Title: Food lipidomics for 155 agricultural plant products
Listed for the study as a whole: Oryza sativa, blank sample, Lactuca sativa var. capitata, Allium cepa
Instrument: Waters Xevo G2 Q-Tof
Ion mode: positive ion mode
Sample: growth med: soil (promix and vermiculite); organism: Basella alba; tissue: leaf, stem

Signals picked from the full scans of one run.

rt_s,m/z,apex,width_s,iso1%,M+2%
737,710.491,3.8e2,2,-,-
737,170.134,1.0e3,2,-,-
737,427.384,6.7e2,1,-,-
737,893.532,5.3e2,7,60,-
737,149.928,7.1e2,2,-,-
738,716.516,4.2e2,4,-,-
738,693.438,3.8e2,3,-,-
738,871.544,3.4e2,2,-,-
738,688.469,5.3e2,3,-,-
738,172.170,3.5e2,1,-,-
738,199.165,3.2e2,1,-,-
738,871.570,7.7e2,3,58,-
738,125.103,4.9e2,3,-,-
738,536.434,4.5e2,9,-,-
738,156.110,3.3e2,2,-,-
738,691.502,6.2e2,2,-,-
738,129.099,5.8e2,4,-,-
739,183.148,7.3e2,8,-,-
739,716.421,3.2e2,2,-,-
739,149.931,8.8e2,8,-,-
739,689.492,5.1e2,2,-,-
739,690.501,9.6e2,3,-,-
741,111.093,1.4e3,4,-,-
741,199.171,5.0e2,3,-,-
741,450.352,3.6e2,3,-,-
741,279.159,3.1e2,1,-,-
741,170.123,5.0e2,2,-,-
741,139.124,5.0e2,3,-,-
741,872.569,4.9e2,7,-,-
741,338.337,4.2e2,2,-,-
741,190.961,7.6e2,6,-,-
741,714.500,5.6e2,5,-,-
741,1263.176,4.1e2,2,-,-
741,893.548,3.4e2,2,-,-
741,209.082,4.0e2,1,-,-
742,128.108,1.2e3,16,-,-
742,156.139,4.6e2,6,-,-
742,158.155,4.1e2,4,-,-
742,137.111,4.1e2,3,-,-
742,125.104,3.8e2,2,-,-
742,697.465,3.5e2,1,-,-
742,155.120,5.5e2,3,-,-
743,712.485,5.3e2,6,-,-
743,207.160,4.2e2,3,-,-
743,251.185,3.3e2,3,-,-
743,893.562,4.2e2,2,-,-
744,392.292,5.7e2,6,-,-
744,190.957,8.0e2,3,-,-
744,188.957,6.9e2,2,-,-
744,535.432,4.7e2,3,-,-
744,714.494,4.5e2,6,-,-
745,871.566,1.0e3,4,-,-
745,142.123,7.1e2,2,-,-
745,183.148,7.0e2,5,-,-
745,156.142,4.6e2,1,-,-
745,139.123,4.4e2,2,-,-
745,155.113,3.9e2,2,-,-
745,671.454,4.0e2,2,-,-
745,718.542,3.2e2,2,-,-
745,188.960,7.8e2,8,-,-
745,697.475,4.4e2,2,-,-
745,536.441,4.2e2,2,-,-
745,693.461,4.0e2,1,-,-
745,129.098,3.9e2,2,-,-
746,171.151,9.6e2,1,-,-
746,170.152,4.2e2,1,-,-
746,279.159,4.1e2,5,-,-
746,338.347,3.9e2,2,-,-
747,149.024,8.4e2,10,-,-
747,167.035,3.7e2,7,-,-
747,575.500,3.5e2,2,-,-
747,872.585,3.3e2,2,-,-
747,114.092,8.7e2,15,-,-
747,716.512,5.4e2,3,-,-
747,207.161,4.8e2,2,-,-
747,199.172,3.6e2,3,-,-
747,871.551,6.4e2,3,-,-
747,894.541,3.7e2,6,-,-
748,714.479,6.2e2,2,-,-
748,137.107,3.9e2,2,-,-
748,301.212,5.0e2,3,-,-
748,536.430,6.1e2,3,-,-
748,712.487,5.6e2,4,57,-
748,450.351,4.0e2,6,-,-
749,149.932,8.4e2,4,-,-
749,691.498,3.8e2,2,-,-
749,871.577,7.1e2,5,-,-
749,207.156,5.6e2,3,-,-
750,183.150,8.7e2,9,-,-
750,872.568,4.5e2,2,-,-
751,450.365,4.0e2,1,-,-
751,690.504,6.4e2,9,-,-
751,199.164,4.4e2,2,-,-
751,171.151,5.8e2,7,-,-
751,125.110,4.9e2,3,-,-
751,688.478,7.9e2,3,-,-
751,893.526,3.6e2,2,-,-
752,155.119,6.7e2,5,-,-
752,121.121,4.5e2,2,-,-
752,893.550,4.7e2,6,-,-
752,427.376,4.3e2,4,-,-
752,537.432,3.7e2,2,-,-
752,170.128,1.2e3,2,-,-
752,190.957,8.8e2,9,-,-
752,151.123,5.1e2,2,-,-
752,535.428,4.4e2,5,-,-
753,688.500,7.3e2,3,-,-
753,721.468,3.5e2,2,-,-
753,391.283,1.6e3,8,-,-
753,714.497,9.2e2,1,-,-
754,199.175,3.3e2,2,-,-
754,715.490,4.5e2,1,-,-
754,129.104,9.7e2,1,-,-
755,693.451,7.6e2,2,-,-
755,450.357,5.4e2,2,-,-
755,894.542,5.0e2,1,-,-
755,137.110,3.5e2,3,-,-
755,697.476,4.0e2,2,-,-
755,712.474,5.9e2,3,-,-
755,125.109,4.9e2,7,-,-
755,695.452,3.5e2,3,-,-
755,688.490,8.9e2,2,-,-
755,151.126,4.8e2,5,-,-
756,149.026,8.1e2,4,14,-
756,693.441,4.7e2,2,-,-
756,872.576,4.6e2,2,-,-
756,170.131,1.5e3,20,-,-
756,716.512,4.4e2,2,-,-
756,536.438,3.8e2,3,-,-
756,114.095,5.0e2,2,-,-
756,125.106,4.9e2,2,-,-
756,893.546,4.1e2,3,-,-
757,478.358,3.2e2,2,-,-
757,147.935,7.2e2,2,-,-
757,151.121,4.8e2,2,-,-
757,427.368,4.3e2,2,-,-
757,695.451,4.0e2,4,-,-
757,188.951,3.6e2,1,-,-
758,392.276,3.6e2,1,-,-
758,714.484,3.6e2,2,-,-
758,149.932,1.2e3,7,-,-
758,207.157,4.6e2,4,-,-
758,741.506,3.5e2,2,-,-
758,118.084,3.8e2,1,-,-
758,190.963,3.3e2,4,-,-
759,392.282,3.9e2,5,-,-
759,716.514,3.3e2,3,-,-
759,716.532,4.5e2,3,-,-
759,871.574,3.7e2,5,-,-
760,391.284,9.6e2,6,-,-
760,149.024,7.2e2,6,-,-
761,392.287,3.2e2,2,-,-
761,156.139,5.6e2,1,-,-
761,710.480,3.1e2,3,-,-
762,691.519,6.0e2,3,-,-
762,696.457,3.2e2,6,-,-
762,118.089,3.7e2,4,-,-
762,693.444,5.2e2,4,-,-
762,129.108,4.9e2,4,-,-
763,171.149,7.3e2,5,-,-
763,241.206,3.5e2,2,-,-
763,695.441,3.5e2,2,-,-
763,142.122,4.5e2,4,-,-
763,715.501,3.6e2,2,-,-
764,190.959,1.1e3,5,-,-
764,156.143,3.8e2,2,-,-
764,158.157,4.4e2,2,-,-
764,188.959,9.3e2,11,-,-
765,688.490,1.5e3,13,-,-
765,716.507,4.6e2,2,-,-
765,693.455,3.8e2,5,-,-
765,118.087,3.2e2,4,-,-
765,691.510,6.6e2,4,-,-
765,712.496,7.4e2,12,-,-
765,151.124,6.2e2,3,-,-
765,710.473,5.1e2,3,-,-
765,155.121,5.7e2,2,-,-
765,689.492,4.7e2,2,-,-
765,391.274,4.5e2,3,-,-
766,696.470,3.1e2,1,-,-
766,125.109,4.7e2,3,-,-
766,718.525,3.8e2,2,-,-
766,692.509,5.1e2,3,-,-
767,139.123,4.2e2,2,-,-
767,719.433,3.2e2,1,-,-
767,188.961,7.6e2,5,-,-
767,391.282,7.6e2,2,-,-
767,716.537,4.6e2,3,-,-
767,183.143,4.2e2,2,-,-
767,301.215,3.8e2,2,-,-
768,149.932,9.4e2,24,-,-
768,715.510,6.5e2,3,-,-
768,156.139,3.5e2,2,-,-
768,695.464,4.9e2,4,-,-
768,183.152,4.2e2,4,-,-
769,149.026,4.5e2,4,-,-
769,151.120,3.6e2,2,-,-
769,188.958,8.1e2,3,-,-
769,129.101,4.4e2,2,-,-
770,690.504,1.2e3,8,-,-
770,147.930,8.1e2,6,-,-
770,166.956,4.8e2,2,-,-
770,716.526,4.3e2,4,-,-
770,111.096,6.7e2,2,-,-
771,129.105,5.2e2,3,-,-
771,710.472,4.9e2,4,-,-
771,718.538,4.0e2,3,-,-
772,142.124,4.1e2,4,-,-
772,138.077,3.8e2,2,-,-
772,714.504,7.8e2,2,33,-
772,717.527,3.6e2,2,-,-
772,693.449,3.5e2,1,-,-
772,155.118,3.2e2,5,-,-
773,712.493,6.8e2,4,-,-
773,716.528,3.7e2,3,-,-
773,183.150,3.4e2,2,-,-
773,251.187,3.2e2,2,-,-
774,129.104,3.1e2,2,-,-
774,111.092,7.7e2,3,-,-
775,688.489,1.3e3,4,-,-
775,712.478,5.1e2,4,-,-
775,200.059,4.0e2,6,-,-
775,170.131,1.0e3,4,-,-
775,716.513,6.7e2,3,-,-
775,171.145,6.3e2,3,-,-
775,714.500,5.6e2,3,-,-
776,188.951,6.7e2,2,-,-
776,156.136,4.6e2,1,-,-
776,128.110,3.8e2,2,-,-
776,113.072,3.5e2,2,-,-
777,689.501,3.8e2,4,-,-
777,147.924,3.4e2,2,-,-
777,713.489,4.0e2,1,-,-
777,125.107,3.5e2,2,-,-
777,714.492,4.1e2,2,-,-
777,183.151,3.3e2,3,-,-
778,111.088,6.1e2,2,-,-
778,186.045,4.3e2,2,-,-
779,169.136,3.6e2,2,-,-
779,128.107,4.4e2,9,-,-
780,190.958,7.2e2,5,-,-
781,188.957,1.0e3,11,-,-
781,251.189,3.2e2,1,-,-
781,689.486,4.6e2,4,-,-
781,183.150,3.1e2,2,-,-
782,688.507,5.7e2,3,-,-
782,186.044,5.1e2,4,-,-
782,144.984,3.8e2,4,-,-
783,170.131,7.1e2,10,-,-
783,155.107,4.8e2,2,-,-
783,190.954,7.7e2,4,-,-
784,712.487,4.6e2,3,-,-
784,111.090,4.5e2,4,-,-
784,190.958,6.9e2,5,-,-
784,714.507,3.4e2,5,-,-
785,199.163,3.4e2,2,-,-
785,111.094,4.8e2,2,-,-
785,170.137,3.2e2,2,-,-
788,793.561,3.2e2,1,-,-
788,688.491,5.8e2,2,-,-
788,144.985,9.0e2,1,-,-
788,170.127,4.5e2,2,-,-
788,792.567,3.4e2,2,-,-
792,207.164,3.4e2,3,-,-
793,128.110,3.4e2,3,-,-
793,103.957,3.8e2,2,-,-
794,111.091,3.4e2,2,-,-
796,164.016,3.4e2,2,-,-
797,169.137,5.0e2,2,-,-
797,186.042,3.5e2,3,-,-
798,149.933,7.9e2,4,-,-
798,129.105,3.3e2,5,-,-
799,171.150,6.8e2,5,-,-
799,128.108,3.2e2,8,-,-
799,103.956,6.1e2,2,-,-
799,190.956,6.8e2,2,-,-
800,190.961,6.2e2,3,-,-
801,190.958,6.3e2,4,-,-
803,188.952,4.4e2,3,-,-
804,146.981,1.2e3,16,-,-
804,147.927,8.7e2,1,-,-
805,149.930,7.8e2,6,-,-
806,103.954,3.2e2,3,-,-
807,171.146,5.8e2,2,-,-
807,147.935,5.6e2,4,-,-
808,103.958,4.0e2,3,-,-
808,188.958,6.5e2,3,-,-
808,170.129,5.6e2,5,-,-
809,169.133,4.3e2,2,-,-
809,188.960,7.0e2,11,-,-
810,111.094,3.3e2,4,-,-
811,128.107,7.5e2,2,-,-
811,170.132,8.8e2,2,-,-
812,149.935,5.1e2,1,-,-
812,124.085,4.0e2,2,-,-
812,198.093,3.4e2,2,-,-
812,146.982,9.6e2,5,-,-
814,170.128,5.4e2,4,-,-
814,147.932,1.2e3,12,-,-
815,171.150,9.6e2,8,-,-
815,169.136,3.2e2,3,-,-
815,190.958,4.9e2,2,-,-
816,171.152,6.9e2,1,-,-
818,149.932,8.2e2,21,-,-
818,170.131,6.8e2,2,-,-
818,129.102,3.1e2,5,-,-
819,111.094,4.1e2,4,-,-
819,128.108,3.9e2,4,-,-
819,190.956,6.2e2,3,-,-
819,196.996,4.4e2,1,-,-
820,118.087,4.0e2,1,-,-
820,197.008,3.6e2,2,-,-
820,169.138,4.0e2,2,-,-
820,190.959,7.6e2,11,-,-
820,149.936,5.1e2,4,-,-
820,167.110,3.6e2,1,-,-
822,146.987,4.4e2,3,-,-
822,188.961,7.2e2,1,-,-
822,170.125,7.5e2,4,-,-
822,171.147,5.4e2,4,-,-
822,207.153,5.0e2,1,-,-
823,171.152,9.6e2,4,-,-
824,169.134,3.9e2,6,-,-
824,146.983,7.2e2,5,-,-
825,129.106,3.6e2,4,-,-
826,188.959,7.3e2,5,-,-
828,127.087,4.1e2,2,-,-
828,139.038,3.6e2,2,-,-
829,170.126,6.3e2,4,-,-
831,171.149,7.8e2,9,-,-
831,114.090,3.9e2,3,-,-
831,171.153,6.1e2,2,-,-
831,207.157,3.8e2,3,-,-
832,188.959,9.3e2,3,-,-
832,141.086,3.2e2,1,-,-
832,171.129,3.8e2,1,-,-
833,199.168,3.9e2,3,-,-
833,149.926,4.8e2,1,-,-
834,169.135,4.4e2,2,-,-
834,190.958,6.6e2,3,-,-
835,128.103,3.7e2,2,-,-
836,171.152,6.4e2,4,-,-
837,188.958,8.0e2,7,-,-
837,128.105,4.1e2,2,-,-
839,171.155,3.4e2,3,-,-
839,171.144,6.6e2,2,-,-
840,171.151,7.7e2,6,-,-
841,147.934,9.8e2,3,-,-
841,149.021,3.6e2,2,-,-
842,149.931,6.3e2,2,-,-
843,113.072,3.5e2,2,-,-
844,103.957,3.5e2,1,-,-
845,170.129,8.1e2,9,-,-
846,128.108,3.4e2,2,-,-
846,149.930,8.7e2,1,-,-
847,188.961,1.2e3,6,-,-
848,190.958,6.9e2,4,-,-
849,169.134,4.0e2,5,-,-
850,146.981,6.6e2,7,-,-
852,146.977,3.1e2,1,-,-
855,156.108,3.8e2,2,-,-
855,146.982,7.3e2,2,-,-
855,169.130,6.1e2,2,-,-
855,114.092,3.5e2,4,-,-
856,129.100,3.8e2,2,-,-
856,190.963,5.1e2,2,-,-
856,122.072,3.5e2,1,-,-
857,188.956,6.1e2,2,-,-
857,171.154,4.9e2,4,-,-
859,258.113,3.8e2,3,-,-
859,171.145,4.8e2,3,-,-
859,169.121,6.2e2,1,-,-
860,171.149,6.8e2,2,-,-
860,111.093,4.9e2,1,-,-
861,188.959,9.1e2,8,-,-
861,190.957,6.2e2,2,-,-
861,153.087,5.5e2,2,-,-
861,114.090,3.4e2,5,-,-
861,391.285,4.2e2,2,-,-
862,169.134,3.8e2,9,-,-
862,171.150,6.0e2,2,-,-
863,170.126,4.6e2,2,-,-
863,207.159,3.2e2,1,-,-
864,171.148,9.2e2,2,-,-
865,170.123,4.0e2,3,-,-
866,146.980,6.2e2,3,-,-
866,170.134,3.3e2,2,-,-
867,177.056,3.5e2,2,-,-
867,190.957,6.4e2,5,-,-
868,171.150,8.1e2,4,-,-
868,118.087,3.9e2,3,-,-
